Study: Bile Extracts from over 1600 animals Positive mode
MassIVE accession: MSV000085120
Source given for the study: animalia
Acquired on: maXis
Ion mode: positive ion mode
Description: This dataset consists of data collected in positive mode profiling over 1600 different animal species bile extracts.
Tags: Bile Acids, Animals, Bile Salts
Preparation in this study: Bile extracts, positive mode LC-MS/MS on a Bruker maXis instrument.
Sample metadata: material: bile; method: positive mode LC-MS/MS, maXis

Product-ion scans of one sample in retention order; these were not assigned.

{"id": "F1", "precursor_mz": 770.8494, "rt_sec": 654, "ions": [[158.965, 20], [226.951, 100], [294.935, 5], [362.928, 16], [430.909, 8]]}

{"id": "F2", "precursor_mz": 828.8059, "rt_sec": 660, "ions": [[124.092, 5], [158.961, 19], [200.938, 6], [216.925, 41], [226.953, 100], [270.978, 10], [294.933, 8], [336.920, 12], [352.903, 9], [362.930, 15], [420.878, 6], [421.016, 7], [421.889, 6], [430.920, 16]]}

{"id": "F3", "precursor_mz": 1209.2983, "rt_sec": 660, "ions": [[226.952, 64], [239.102, 6], [241.093, 8], [362.915, 15], [430.795, 9], [430.921, 17], [498.858, 9], [498.900, 16], [566.884, 16], [634.877, 11], [702.882, 11], [1207.157, 19], [1207.296, 100], [1209.300, 98]]}

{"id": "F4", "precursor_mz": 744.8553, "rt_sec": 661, "ions": [[129.981, 4], [135.004, 14], [158.965, 10], [200.954, 100], [226.951, 30], [268.961, 7], [270.977, 29], [336.925, 31], [338.944, 4], [404.904, 6], [472.888, 5], [540.887, 5]]}

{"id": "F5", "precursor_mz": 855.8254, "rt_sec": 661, "ions": [[158.964, 18], [176.062, 4], [200.953, 15], [216.924, 5], [226.951, 100], [243.943, 14], [270.978, 10], [294.930, 9], [312.030, 7], [362.926, 9], [379.904, 5], [430.913, 8], [446.906, 6], [498.901, 6]]}

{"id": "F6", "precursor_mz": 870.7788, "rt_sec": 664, "ions": [[135.007, 8], [158.966, 15], [200.931, 6], [200.948, 9], [226.954, 100], [256.963, 5], [270.971, 6], [294.936, 12], [336.928, 6], [362.928, 22], [430.909, 13], [566.906, 4]]}

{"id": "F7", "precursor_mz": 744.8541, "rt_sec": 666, "ions": [[135.004, 23], [158.965, 8], [200.952, 100], [226.949, 26], [244.990, 5], [265.967, 10], [268.926, 5], [268.963, 7], [270.977, 43], [336.924, 33], [362.895, 5], [404.885, 5], [404.913, 6], [472.902, 8]]}

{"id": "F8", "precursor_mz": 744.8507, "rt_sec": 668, "ions": [[135.001, 18], [158.965, 12], [200.952, 100], [226.950, 42], [227.956, 8], [270.914, 5], [270.976, 53], [271.976, 5], [336.872, 7], [336.925, 35], [337.935, 5], [358.991, 6], [404.919, 9], [474.919, 6]]}

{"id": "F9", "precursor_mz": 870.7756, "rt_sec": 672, "ions": [[158.965, 19], [200.949, 11], [226.950, 100], [227.954, 11], [228.952, 6], [270.972, 6], [294.940, 21], [324.898, 8], [329.035, 5], [336.915, 6], [362.918, 33], [430.913, 30], [431.912, 5], [498.886, 7]]}

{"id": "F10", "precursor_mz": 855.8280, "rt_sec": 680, "ions": [[158.961, 10], [175.960, 8], [200.958, 8], [226.951, 100], [243.939, 7], [244.980, 11], [270.978, 14], [294.940, 16], [310.923, 8], [311.923, 9], [312.039, 11], [362.924, 17], [379.917, 10], [430.902, 7]]}

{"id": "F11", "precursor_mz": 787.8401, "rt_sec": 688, "ions": [[158.966, 28], [175.958, 13], [176.063, 8], [176.955, 5], [226.901, 7], [226.953, 100], [243.942, 27], [294.928, 8], [310.888, 5], [310.924, 5], [312.018, 7], [313.010, 5], [362.921, 11], [447.978, 5]]}

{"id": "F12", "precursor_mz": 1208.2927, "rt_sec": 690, "ions": [[167.053, 8], [226.952, 54], [300.066, 11], [301.067, 12], [355.070, 19], [356.072, 12], [362.884, 11], [362.920, 25], [430.091, 8], [430.912, 23], [498.889, 19], [634.877, 11], [702.883, 9], [1208.287, 100]]}
